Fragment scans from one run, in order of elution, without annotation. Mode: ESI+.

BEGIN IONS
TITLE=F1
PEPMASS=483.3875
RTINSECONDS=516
481.2694 5
481.3647 46
483.3883 100
END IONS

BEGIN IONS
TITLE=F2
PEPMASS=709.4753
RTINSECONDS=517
323.0915 9
365.1425 13
367.1184 6
401.2926 15
402.2964 4
445.3219 8
489.3409 4
707.4222 5
707.5112 7
709.4739 100
END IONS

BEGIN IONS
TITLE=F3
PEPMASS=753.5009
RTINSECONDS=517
323.0936 5
357.2698 2
367.1183 6
401.2926 4
411.1476 2
445.3217 8
446.3184 2
489.3513 3
751.5294 6
753.5013 100
END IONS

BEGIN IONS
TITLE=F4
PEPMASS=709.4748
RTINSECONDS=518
323.0928 9
339.2621 3
365.1425 13
367.1164 3
401.2949 11
402.2981 4
445.3210 6
707.4082 4
707.5015 11
709.4747 100
END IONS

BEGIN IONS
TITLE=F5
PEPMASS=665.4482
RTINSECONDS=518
279.0738 3
323.0919 9
357.2699 8
401.2938 16
402.2959 4
445.3209 3
525.2864 5
663.3969 9
663.4751 18
665.4454 100
END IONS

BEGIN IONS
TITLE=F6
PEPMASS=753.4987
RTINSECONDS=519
323.0912 7
367.1161 6
368.1261 2
383.2842 2
401.2946 5
445.3231 10
489.3477 3
507.2791 2
751.5173 6
753.4992 100
END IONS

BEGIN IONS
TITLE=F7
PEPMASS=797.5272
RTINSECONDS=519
184.0766 3
323.0922 2
367.1213 4
401.2947 4
411.1467 2
445.3247 6
446.3178 2
489.3450 3
795.5525 3
797.5269 100
END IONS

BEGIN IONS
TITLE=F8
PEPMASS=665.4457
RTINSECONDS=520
323.0919 10
357.2663 7
401.2944 19
445.3230 5
463.2615 4
525.2881 5
663.4020 9
663.4779 11
663.8976 7
665.4460 100
END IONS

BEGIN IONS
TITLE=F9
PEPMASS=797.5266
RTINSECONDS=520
184.0771 8
323.0948 4
367.1194 5
401.2912 4
411.1449 2
445.3253 8
446.3239 2
489.3451 5
795.5491 4
797.5273 100
END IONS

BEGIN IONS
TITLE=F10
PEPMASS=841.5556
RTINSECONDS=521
323.0863 2
367.1177 3
401.2915 2
411.1465 3
445.3209 5
446.3256 2
489.3483 3
551.3101 2
839.5862 3
841.5545 100
END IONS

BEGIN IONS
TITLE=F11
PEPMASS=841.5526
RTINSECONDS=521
323.0928 4
367.1171 3
401.2925 2
402.3015 2
411.1409 2
445.3245 5
446.3239 1
489.3468 4
839.5770 3
841.5521 100
END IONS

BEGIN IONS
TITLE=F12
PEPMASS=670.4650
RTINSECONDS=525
117.0910 2
365.1456 2
447.3105 2
563.3818 1
666.4509 2
667.4589 10
667.5198 12
668.4568 3
668.5272 4
670.4662 100
END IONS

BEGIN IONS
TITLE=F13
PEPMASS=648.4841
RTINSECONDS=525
87.0463 4
99.0827 6
108.0879 10
115.0741 6
117.0933 15
175.1364 9
337.1116 100
338.1160 18
645.4944 16
646.5112 5
END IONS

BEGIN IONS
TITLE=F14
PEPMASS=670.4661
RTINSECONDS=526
365.1397 1
389.2606 1
447.3021 1
666.4502 1
667.4455 6
667.5195 10
668.4003 2
668.4560 2
668.5184 4
670.4648 100
END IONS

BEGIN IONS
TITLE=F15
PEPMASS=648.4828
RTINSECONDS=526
87.0437 7
108.0878 18
115.0752 6
117.0924 21
157.1248 7
175.1346 12
337.1110 100
338.1164 10
645.4961 14
646.5002 6
END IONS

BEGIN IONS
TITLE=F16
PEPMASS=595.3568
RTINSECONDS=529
133.0875 7
537.2772 9
538.2866 5
539.2963 11
592.4192 22
592.6876 6
593.3433 56
593.4523 5
595.3538 100
END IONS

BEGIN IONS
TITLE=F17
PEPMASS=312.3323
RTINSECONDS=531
88.0791 7
105.0342 22
116.9716 5
149.0621 44
310.3196 6
312.3325 100
END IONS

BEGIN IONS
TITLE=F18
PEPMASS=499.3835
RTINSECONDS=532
193.1249 3
459.3300 37
460.3278 10
497.3514 10
499.3832 100
END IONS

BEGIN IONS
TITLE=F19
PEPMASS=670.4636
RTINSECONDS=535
197.0119 4
337.1089 4
365.1392 6
395.2150 4
407.2082 5
666.4548 7
667.4583 38
668.4505 15
668.5164 6
670.4645 100
END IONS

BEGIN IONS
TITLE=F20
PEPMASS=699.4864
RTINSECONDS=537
117.0927 4
157.1252 2
175.1358 3
186.1247 2
505.3463 2
696.4306 4
696.9315 2
697.4470 2
697.5204 2
699.4836 100
END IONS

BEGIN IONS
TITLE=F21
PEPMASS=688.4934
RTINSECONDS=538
117.0926 100
157.1074 40
175.1358 65
186.1279 34
389.2568 63
447.2986 65
505.3431 62
563.3796 50
621.4259 27
679.4766 33
END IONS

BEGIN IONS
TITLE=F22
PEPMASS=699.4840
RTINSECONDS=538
117.0924 2
157.1062 1
175.1374 1
233.1785 1
389.2607 2
447.2988 1
563.3895 2
696.4283 2
697.4562 2
699.4846 100
END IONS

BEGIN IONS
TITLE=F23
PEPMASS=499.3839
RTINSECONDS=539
133.9741 4
459.3254 12
460.3404 5
497.3741 7
499.3839 100
END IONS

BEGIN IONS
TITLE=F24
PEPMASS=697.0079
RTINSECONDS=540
117.0912 64
175.1358 49
186.1265 63
389.2589 81
447.2995 64
505.3459 71
679.4669 67
693.4611 100
694.4680 60
695.4670 87
END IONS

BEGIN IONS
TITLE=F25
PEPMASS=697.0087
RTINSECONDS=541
117.0933 20
186.1276 16
384.3336 100
401.3585 41
447.3019 25
505.3340 21
563.3840 20
665.6061 35
693.4636 33
695.4654 16
END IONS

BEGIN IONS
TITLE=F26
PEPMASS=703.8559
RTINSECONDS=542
365.1418 13
384.3331 100
385.3369 33
401.3587 48
402.3616 15
665.6047 36
666.6104 21
699.9849 19
700.4888 45
700.9914 16
END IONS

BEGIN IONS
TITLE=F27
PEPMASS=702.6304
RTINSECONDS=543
384.3320 100
385.3363 28
401.3607 44
402.3613 14
665.6075 31
666.6089 14
698.9779 17
699.4841 97
699.9865 67
700.4882 36
END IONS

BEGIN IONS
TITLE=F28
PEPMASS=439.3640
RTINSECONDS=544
95.0862 3
109.1013 4
135.1194 3
137.1319 3
147.1178 4
149.0976 3
159.1165 3
191.1831 3
233.1933 3
439.3638 100
END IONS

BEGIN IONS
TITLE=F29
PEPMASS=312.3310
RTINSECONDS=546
102.0911 10
105.0359 10
149.0605 38
312.3298 100
END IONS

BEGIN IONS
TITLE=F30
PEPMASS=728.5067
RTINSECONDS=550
117.0904 2
563.3885 3
621.4304 2
724.9717 2
725.5013 26
725.8387 20
726.1735 17
726.5080 8
726.8377 2
728.5055 100
END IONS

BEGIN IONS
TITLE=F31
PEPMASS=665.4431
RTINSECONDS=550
279.0648 6
313.2440 5
323.0898 7
357.2662 11
358.2679 5
401.2928 8
437.2348 5
662.4387 5
663.4712 15
665.4444 100
END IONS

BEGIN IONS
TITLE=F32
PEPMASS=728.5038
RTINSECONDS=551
117.0886 1
389.2524 2
447.2973 2
505.3375 2
725.5043 15
725.8392 17
726.1716 11
726.5032 6
726.8413 4
728.5045 100
END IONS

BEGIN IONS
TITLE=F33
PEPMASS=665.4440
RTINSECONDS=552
313.2382 6
323.0892 8
357.2652 14
375.2015 4
393.2144 4
401.2886 7
662.4518 3
662.9470 4
663.4670 13
665.4437 100
END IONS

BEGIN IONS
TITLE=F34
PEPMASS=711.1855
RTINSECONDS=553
108.0862 10
117.0923 10
137.1069 7
157.1247 6
175.1363 11
367.1180 7
401.2955 9
447.2998 7
708.4077 6
709.4690 100
END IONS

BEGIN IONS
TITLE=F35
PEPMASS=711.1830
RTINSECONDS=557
108.0873 14
115.0786 9
117.0925 11
166.1293 7
233.1771 10
323.0909 10
357.2675 7
401.2888 8
445.3100 7
709.4695 100
END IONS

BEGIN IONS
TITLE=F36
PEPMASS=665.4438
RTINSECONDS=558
279.0606 6
295.2296 4
313.2367 8
323.0939 5
357.2669 18
401.2905 10
437.2386 4
577.3912 4
663.4677 22
665.4476 100
END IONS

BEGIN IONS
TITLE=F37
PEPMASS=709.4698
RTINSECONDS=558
108.0871 24
117.0924 18
157.1269 13
175.1349 15
233.1793 11
365.1399 36
401.2928 11
707.4030 14
707.4863 16
709.4672 100
END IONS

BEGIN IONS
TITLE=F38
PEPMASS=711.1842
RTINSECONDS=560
108.0867 13
117.0927 16
137.1080 11
157.1247 9
175.1356 10
357.2671 9
401.2935 10
505.3390 10
708.4980 9
709.4702 100
END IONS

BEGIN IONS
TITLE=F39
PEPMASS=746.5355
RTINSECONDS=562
117.0912 96
175.1355 61
389.2566 91
447.2980 100
505.3413 79
563.3806 73
621.4244 69
679.4605 53
737.5087 38
744.8526 48
END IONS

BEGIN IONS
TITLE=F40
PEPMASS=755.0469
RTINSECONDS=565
117.0901 6
175.1339 6
389.2625 7
401.2902 8
445.3163 7
447.2940 10
505.3370 9
563.3865 11
679.4662 7
753.4981 100
END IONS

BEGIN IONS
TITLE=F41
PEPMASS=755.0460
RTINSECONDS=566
117.0915 7
157.1025 6
387.2422 6
389.2611 9
401.2941 9
445.3112 8
447.3006 11
563.3851 9
621.4404 7
753.4984 100
END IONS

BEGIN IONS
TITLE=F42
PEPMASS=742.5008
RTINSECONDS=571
117.0907 8
157.1032 3
157.1227 4
186.1240 3
447.2969 6
505.3395 4
561.3694 4
563.3802 7
719.4942 3
742.5016 100
END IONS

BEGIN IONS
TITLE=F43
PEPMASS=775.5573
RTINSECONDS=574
117.0925 99
175.1361 68
186.1260 41
389.2553 78
447.2987 100
505.3393 84
563.3818 65
621.4240 61
679.4618 48
737.5066 45
END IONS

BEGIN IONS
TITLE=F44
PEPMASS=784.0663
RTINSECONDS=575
117.0919 63
175.1371 51
389.2569 59
447.3020 100
505.3451 77
621.4218 62
679.4668 46
725.5018 60
725.8442 71
726.1717 48
END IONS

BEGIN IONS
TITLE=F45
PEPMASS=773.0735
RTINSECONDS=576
115.0755 43
117.0920 64
175.1348 58
389.2560 67
447.2994 100
505.3429 74
563.3820 89
621.4247 67
679.4683 56
737.5123 58
END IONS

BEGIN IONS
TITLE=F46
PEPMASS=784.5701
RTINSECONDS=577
117.0905 75
215.1503 64
233.1786 53
389.2594 98
505.3397 82
563.3787 95
621.4254 100
679.4681 56
725.8426 71
726.1686 72
END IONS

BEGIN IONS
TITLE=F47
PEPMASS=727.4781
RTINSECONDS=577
108.0869 13
117.0926 11
137.1070 9
157.1230 8
175.1349 15
505.3384 10
724.4923 12
725.5011 57
725.8365 68
727.4776 100
END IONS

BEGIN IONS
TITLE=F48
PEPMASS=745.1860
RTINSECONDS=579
115.0721 4
117.0921 5
389.2538 3
467.3137 3
525.8615 4
664.0518 4
742.5151 10
743.0063 8
743.5119 5
745.1853 100
END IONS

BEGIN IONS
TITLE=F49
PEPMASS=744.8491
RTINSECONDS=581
99.0828 7
115.0776 6
117.0921 7
175.1361 6
232.1172 5
438.2955 6
447.2979 6
621.4319 5
664.0498 6
744.8492 100
END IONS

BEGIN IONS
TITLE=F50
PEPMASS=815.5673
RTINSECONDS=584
186.1246 2
447.2993 2
505.3404 2
563.3839 2
621.4240 2
679.4677 2
737.5115 2
812.5481 2
813.5243 2
815.5664 100
END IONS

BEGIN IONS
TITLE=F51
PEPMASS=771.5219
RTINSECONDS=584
115.0763 8
117.0924 11
387.2392 5
389.2512 5
563.3948 5
621.4116 4
737.5068 6
768.5217 7
769.5173 8
771.5211 100
END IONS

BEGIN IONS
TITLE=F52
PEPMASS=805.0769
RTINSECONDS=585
117.0918 95
175.1341 46
389.2541 62
447.2989 100
505.3403 68
563.3836 77
621.4228 66
679.4670 51
737.5095 52
745.5193 39
END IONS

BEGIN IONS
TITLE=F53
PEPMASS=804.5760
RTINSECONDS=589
115.0763 64
117.0921 82
175.1349 61
389.2550 82
447.2962 97
505.3412 100
563.3809 74
621.4198 65
679.4651 64
745.1799 56
END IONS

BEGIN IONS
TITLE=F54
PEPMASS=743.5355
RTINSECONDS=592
115.0738 60
117.0932 84
313.2077 57
380.2513 58
409.2715 84
438.2895 100
438.7990 81
467.3081 71
496.3410 99
737.5106 84
END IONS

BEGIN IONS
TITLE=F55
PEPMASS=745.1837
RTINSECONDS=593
117.0924 3
409.2721 4
409.7773 3
467.3138 5
496.3318 3
505.3361 3
525.3557 4
554.3746 3
621.4355 3
745.1840 100
END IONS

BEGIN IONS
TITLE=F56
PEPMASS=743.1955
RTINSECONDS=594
262.2550 89
409.7764 50
438.2960 72
438.7896 60
467.3150 100
505.3371 46
621.4260 41
679.4712 61
737.5147 71
741.5836 41
END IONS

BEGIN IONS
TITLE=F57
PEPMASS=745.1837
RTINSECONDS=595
117.0938 3
262.2553 22
263.2586 3
409.2711 7
438.2950 4
496.3302 3
525.3505 3
544.5144 4
737.5109 3
745.1849 100
END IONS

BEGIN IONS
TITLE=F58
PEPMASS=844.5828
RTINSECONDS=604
117.0919 4
233.1814 2
447.2750 2
563.3801 2
679.4548 2
840.8783 2
844.5887 100
END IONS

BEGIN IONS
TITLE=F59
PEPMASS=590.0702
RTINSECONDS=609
232.1154 4
447.2978 3
525.3415 3
590.0688 100
END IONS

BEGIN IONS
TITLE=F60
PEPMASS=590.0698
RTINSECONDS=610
155.0772 3
175.0742 4
203.0961 3
209.0307 3
232.1166 2
249.0653 3
387.2449 2
438.2933 2
588.5557 2
590.0679 100
END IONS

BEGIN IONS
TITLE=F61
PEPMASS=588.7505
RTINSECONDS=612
155.0781 25
174.0720 49
203.0957 75
232.1183 51
249.0661 24
261.1339 20
291.1584 26
389.2539 42
505.3387 31
558.0196 100
END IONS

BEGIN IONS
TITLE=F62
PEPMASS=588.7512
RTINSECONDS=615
174.0753 58
203.0953 43
232.1142 86
249.0642 32
261.1346 54
290.1582 26
328.1827 30
525.3586 36
558.0250 100
586.0587 55
END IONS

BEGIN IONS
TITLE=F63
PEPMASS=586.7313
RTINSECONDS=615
174.0709 49
203.0935 80
389.2483 63
409.7760 39
447.2983 50
467.3196 64
467.8140 73
505.3351 45
558.0222 100
563.3752 40
END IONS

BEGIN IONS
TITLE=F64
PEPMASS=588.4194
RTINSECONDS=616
174.0726 50
175.0724 28
203.0931 35
232.1186 26
438.2813 33
447.2964 27
475.9938 31
558.0220 100
586.0502 50
END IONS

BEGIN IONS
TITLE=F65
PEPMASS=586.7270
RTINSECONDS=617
117.0920 28
154.0537 22
175.0693 28
232.1141 35
313.2004 23
331.2084 22
389.2552 38
409.7751 31
438.7888 27
558.0192 100
END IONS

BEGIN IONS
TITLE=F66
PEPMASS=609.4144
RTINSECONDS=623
117.0918 2
174.0775 2
175.1355 2
389.2533 2
409.2729 2
447.2993 3
467.3040 2
505.3373 2
563.3774 3
609.4155 100
END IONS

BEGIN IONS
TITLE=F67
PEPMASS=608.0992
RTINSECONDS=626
175.0703 60
203.0927 100
232.1121 79
389.2545 100
438.7883 76
447.3002 75
467.3150 60
467.8167 60
505.3382 85
563.3809 73
END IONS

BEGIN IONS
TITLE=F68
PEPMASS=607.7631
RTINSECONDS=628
117.0900 100
174.0738 70
203.0932 60
371.2404 45
380.7547 43
409.2637 55
447.2964 42
467.3063 48
505.3398 70
563.3784 45
END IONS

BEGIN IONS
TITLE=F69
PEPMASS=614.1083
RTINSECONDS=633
99.0808 56
108.0864 48
117.0908 100
137.1089 43
157.1234 34
166.1320 81
175.1335 84
389.2545 62
447.2948 45
563.3848 41
END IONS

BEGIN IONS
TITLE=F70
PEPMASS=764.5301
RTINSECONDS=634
380.7547 4
438.7780 4
466.3033 4
467.3141 5
496.3268 4
525.3535 7
554.3779 5
621.4256 4
737.4948 4
764.5312 100
END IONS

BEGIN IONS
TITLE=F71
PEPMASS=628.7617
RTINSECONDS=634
87.0429 2
174.0711 2
286.8898 2
389.2576 2
438.2937 2
447.2804 2
448.3025 2
505.3452 2
621.4177 2
628.7626 100
END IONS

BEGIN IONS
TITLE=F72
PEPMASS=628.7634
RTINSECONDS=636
174.0760 4
351.2328 2
389.2560 3
409.2687 2
438.2894 2
447.2983 3
505.3340 2
563.3810 2
621.4303 2
628.7627 100
END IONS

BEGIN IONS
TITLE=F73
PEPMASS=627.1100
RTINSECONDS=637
175.1332 6
447.2914 7
505.3295 6
542.0120 7
563.3817 7
621.4254 7
623.0357 12
624.0369 100
624.3828 9
625.0397 11
END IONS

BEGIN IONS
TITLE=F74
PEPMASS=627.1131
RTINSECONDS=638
117.0895 6
389.2566 8
438.2892 9
447.2930 10
505.3364 8
542.0155 7
621.4192 6
623.0418 6
624.0380 100
625.0389 14
END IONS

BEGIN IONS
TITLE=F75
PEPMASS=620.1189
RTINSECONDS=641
351.9617 8
393.9744 18
413.9807 13
415.9739 14
455.9902 17
475.9973 20
477.9917 38
540.0087 100
541.0123 11
558.0200 32
END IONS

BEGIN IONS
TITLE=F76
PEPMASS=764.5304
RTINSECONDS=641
117.0903 5
157.1050 5
380.2460 8
389.2537 6
409.2726 9
438.2869 7
467.3121 6
467.8044 5
679.4576 6
764.5289 100
END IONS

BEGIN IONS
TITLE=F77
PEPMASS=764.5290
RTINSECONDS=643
117.0921 3
186.1261 4
438.2918 5
438.7984 4
467.3137 4
496.3322 5
496.8371 5
525.3538 5
554.3773 3
764.5284 100
END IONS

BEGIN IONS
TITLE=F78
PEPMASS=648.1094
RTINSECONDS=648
313.2003 2
337.1118 6
380.2440 2
438.2920 4
447.2982 5
467.3087 3
505.3420 2
563.3784 2
621.4216 3
648.1084 100
END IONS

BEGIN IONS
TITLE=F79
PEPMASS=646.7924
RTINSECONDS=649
117.0894 75
203.0950 63
337.1078 68
389.2545 88
438.2945 64
447.2909 100
467.8130 61
505.3383 76
563.3835 76
621.4189 83
END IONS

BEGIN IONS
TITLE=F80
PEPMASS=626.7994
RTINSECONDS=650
87.0442 4
117.0898 11
175.1354 7
541.0186 7
542.0181 8
623.0361 48
623.3850 6
624.0381 100
624.3873 5
625.0425 12
END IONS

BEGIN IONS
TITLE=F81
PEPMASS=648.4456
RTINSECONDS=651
117.0923 3
337.1095 4
389.2557 3
409.2720 2
438.2896 3
447.2964 2
505.3358 2
563.3787 3
621.4249 3
648.4440 100
END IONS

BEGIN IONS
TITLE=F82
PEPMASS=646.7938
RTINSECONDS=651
117.0925 72
380.2476 85
389.2548 70
409.2648 59
438.2882 72
447.2979 100
467.3080 77
505.3470 75
563.3802 82
621.4190 64
END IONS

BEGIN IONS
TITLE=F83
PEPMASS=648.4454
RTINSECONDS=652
337.1072 3
380.2486 3
389.2549 3
409.2691 2
438.2920 2
447.2972 2
467.3138 2
505.3391 2
621.4183 2
648.4445 100
END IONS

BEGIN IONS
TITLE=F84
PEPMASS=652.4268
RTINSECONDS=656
175.1324 3
337.1090 17
338.1120 3
365.1501 3
563.3893 3
648.4445 13
648.7785 100
649.1115 83
649.4470 43
649.7797 8
END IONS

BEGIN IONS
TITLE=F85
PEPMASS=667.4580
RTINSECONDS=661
99.0805 3
380.2501 6
389.2551 4
409.2719 4
438.2835 3
447.2932 3
467.3136 5
467.8088 5
621.4235 5
667.4554 100
END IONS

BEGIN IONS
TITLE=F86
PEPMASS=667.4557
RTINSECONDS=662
351.2278 3
389.2555 3
409.2746 4
438.7892 3
447.2941 3
467.3148 5
496.3306 2
505.3447 4
621.4259 3
667.4559 100
END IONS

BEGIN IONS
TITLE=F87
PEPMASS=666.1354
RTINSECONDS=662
155.0799 40
350.2160 45
380.2466 61
380.7512 42
389.2539 100
438.2888 95
447.2935 55
505.3317 45
621.4207 43
663.4750 69
END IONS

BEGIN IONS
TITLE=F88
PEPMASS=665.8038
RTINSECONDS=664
380.2483 64
389.2544 51
409.2674 48
438.2897 100
447.2915 63
467.3125 41
467.8161 51
496.3345 55
505.3387 47
621.4281 55
END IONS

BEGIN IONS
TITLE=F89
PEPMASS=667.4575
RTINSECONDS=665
389.2509 2
438.2878 3
447.2935 2
467.3063 3
496.3281 2
505.3394 3
525.3523 3
563.3758 2
621.4201 3
667.4568 100
END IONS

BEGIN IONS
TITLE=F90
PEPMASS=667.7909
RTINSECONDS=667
380.2482 2
389.2515 2
409.2739 3
438.2893 3
447.2985 3
467.3096 3
496.3312 2
505.3391 3
621.4234 2
667.7913 100
END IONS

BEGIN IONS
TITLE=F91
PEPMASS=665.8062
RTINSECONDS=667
380.2504 55
389.2547 76
409.2720 52
438.2888 59
447.3008 100
467.3120 62
496.3340 67
505.3405 72
563.3807 64
621.4161 55
END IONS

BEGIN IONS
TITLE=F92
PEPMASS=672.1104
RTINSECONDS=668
174.0711 6
249.0601 7
563.3694 8
621.4254 7
667.7933 7
668.1236 26
668.4592 100
668.7960 77
669.1319 20
669.4647 13
END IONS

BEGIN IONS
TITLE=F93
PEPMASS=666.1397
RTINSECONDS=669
380.2484 72
389.2500 57
409.2693 79
438.2906 67
447.2971 99
467.3132 100
505.3385 85
525.3540 72
563.3763 70
621.4246 79
END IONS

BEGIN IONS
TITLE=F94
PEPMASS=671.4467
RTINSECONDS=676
667.4577 5
667.7909 75
668.0414 2
668.1259 100
668.4611 54
668.5579 2
668.7949 18
669.1237 6
669.4565 2
669.9290 3
END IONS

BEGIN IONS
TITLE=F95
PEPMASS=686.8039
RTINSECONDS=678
408.2685 4
409.2678 5
409.7702 4
447.2933 4
467.3148 4
467.8142 4
505.3479 4
563.3869 4
679.4702 7
686.8041 100
END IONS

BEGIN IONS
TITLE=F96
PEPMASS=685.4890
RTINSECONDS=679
99.0825 60
186.1250 100
380.2509 61
409.2655 69
438.2904 83
447.2930 66
467.3121 62
505.3411 80
621.4227 92
679.4714 100
END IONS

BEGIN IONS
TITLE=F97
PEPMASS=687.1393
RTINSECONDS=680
380.2476 4
409.2691 5
438.2928 5
447.2967 4
467.3096 4
496.3333 4
525.3578 3
621.4155 4
679.4660 4
687.1394 100
END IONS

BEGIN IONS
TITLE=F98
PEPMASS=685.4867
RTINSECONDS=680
117.0910 64
389.2545 73
409.2703 83
409.7727 67
447.2964 95
467.3136 100
496.3372 75
525.3569 66
621.4287 74
679.4634 87
END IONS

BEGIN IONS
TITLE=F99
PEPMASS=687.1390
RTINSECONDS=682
380.2490 2
409.2697 3
438.2920 3
438.7901 2
467.3106 3
496.3303 3
505.3354 2
621.4232 3
679.4657 3
687.1376 100
END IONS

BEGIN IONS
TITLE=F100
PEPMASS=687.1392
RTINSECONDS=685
380.2479 2
409.2697 3
438.2906 3
447.2972 3
467.3110 3
496.3307 3
505.3385 3
621.4180 2
679.4642 3
687.1389 100
END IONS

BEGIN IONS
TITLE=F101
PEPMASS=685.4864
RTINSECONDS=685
380.2485 87
389.2534 73
409.2693 90
438.2908 98
447.2953 98
467.3106 100
496.3319 72
505.3365 72
563.3757 69
679.4637 95
END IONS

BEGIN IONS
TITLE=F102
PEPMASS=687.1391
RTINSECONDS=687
380.2483 2
389.2541 3
409.2701 4
438.2915 4
447.2957 4
467.3123 3
496.3325 2
563.3801 2
621.4209 2
687.1382 100
END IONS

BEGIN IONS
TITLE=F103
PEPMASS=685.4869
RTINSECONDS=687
389.2516 91
409.2705 100
438.2914 99
447.2961 77
467.3134 76
496.3351 77
505.3374 59
563.3796 65
621.4247 60
679.4663 79
END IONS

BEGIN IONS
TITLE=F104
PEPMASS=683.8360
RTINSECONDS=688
380.2471 98
389.2567 81
409.2708 93
438.2918 100
447.2959 86
467.3109 77
496.3346 85
505.3394 74
621.4243 75
679.4661 81
END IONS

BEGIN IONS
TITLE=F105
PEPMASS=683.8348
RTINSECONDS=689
380.2469 67
409.2693 82
409.7683 80
438.2901 100
447.2966 80
467.3100 73
496.3341 62
563.3796 70
621.4186 65
679.4594 87
END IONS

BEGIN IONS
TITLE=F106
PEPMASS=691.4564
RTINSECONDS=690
249.0633 3
365.1453 3
621.4230 4
679.4724 4
687.1346 7
687.4736 19
687.8074 100
688.1417 59
688.4807 24
688.8148 9
END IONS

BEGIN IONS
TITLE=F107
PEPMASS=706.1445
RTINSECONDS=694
233.1744 5
313.2026 5
365.1379 30
366.1421 8
408.2638 5
438.2957 5
438.7942 5
467.3130 5
687.1406 6
706.1519 100
END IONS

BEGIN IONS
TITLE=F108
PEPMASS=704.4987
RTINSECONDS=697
365.1341 100
371.2354 26
389.2527 32
409.2696 40
438.2893 42
438.7916 24
447.3009 39
467.3080 36
505.3382 36
563.3735 24
END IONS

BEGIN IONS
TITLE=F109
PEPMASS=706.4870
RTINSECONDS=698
365.1383 15
366.1442 3
389.2556 3
409.2713 3
438.2923 8
447.2963 4
467.3078 6
505.3430 3
679.4644 4
706.4841 100
END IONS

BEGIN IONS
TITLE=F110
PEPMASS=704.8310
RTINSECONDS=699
117.0913 28
365.1389 100
371.2433 31
389.2534 29
409.2645 47
438.2964 37
447.2943 50
467.3097 31
467.8127 34
679.4490 42
END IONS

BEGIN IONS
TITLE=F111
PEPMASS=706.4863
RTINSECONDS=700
365.1384 6
389.2559 3
409.2697 4
438.2909 4
467.3124 4
496.3357 4
505.3334 3
525.3488 4
679.4658 3
706.4863 100
END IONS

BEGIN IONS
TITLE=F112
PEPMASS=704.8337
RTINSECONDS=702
365.1385 58
380.2447 42
409.2672 100
438.2914 75
447.2963 48
467.3134 99
496.3316 53
505.3364 65
563.3773 48
621.4208 55
END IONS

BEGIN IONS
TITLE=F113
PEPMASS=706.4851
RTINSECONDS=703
365.1402 3
389.2556 2
409.2683 2
438.2888 4
447.2968 2
467.3110 3
467.8092 2
496.3332 3
679.4666 2
706.4857 100
END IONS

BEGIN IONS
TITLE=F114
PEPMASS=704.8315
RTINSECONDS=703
380.2484 50
389.2516 65
409.2673 81
438.2909 100
447.2955 57
467.3145 85
467.8152 56
496.3339 52
621.4159 67
679.4662 55
END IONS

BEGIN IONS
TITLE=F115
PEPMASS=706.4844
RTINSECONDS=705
365.1403 3
409.2685 3
438.2892 4
467.3094 3
496.3307 3
505.3396 2
525.3541 3
621.4194 2
679.4642 2
706.4854 100
END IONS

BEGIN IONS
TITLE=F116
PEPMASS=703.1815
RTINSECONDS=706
380.2469 63
389.2547 59
409.2692 89
438.2915 86
447.2941 81
467.3104 100
496.3340 67
505.3384 62
525.3524 58
679.4599 59
END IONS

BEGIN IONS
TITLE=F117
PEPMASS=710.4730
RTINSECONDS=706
365.1373 5
706.1514 2
706.4850 15
706.8199 100
707.0339 2
707.1553 66
707.4866 31
707.8209 13
708.1592 3
708.4930 2
END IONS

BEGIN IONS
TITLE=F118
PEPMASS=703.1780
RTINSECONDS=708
117.0912 54
380.2488 54
409.2682 65
438.2930 63
447.2935 67
467.3118 100
467.8127 60
496.3297 57
496.8330 49
679.4647 67
END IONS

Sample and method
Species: Homo sapiens
Mass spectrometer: maXis
Preparation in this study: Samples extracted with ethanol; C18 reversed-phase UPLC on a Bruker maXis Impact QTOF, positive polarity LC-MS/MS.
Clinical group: healthy late preterm infant
Material: skin swab
Method: C18 RP-UPLC maXis Impact positive mode
Keywords: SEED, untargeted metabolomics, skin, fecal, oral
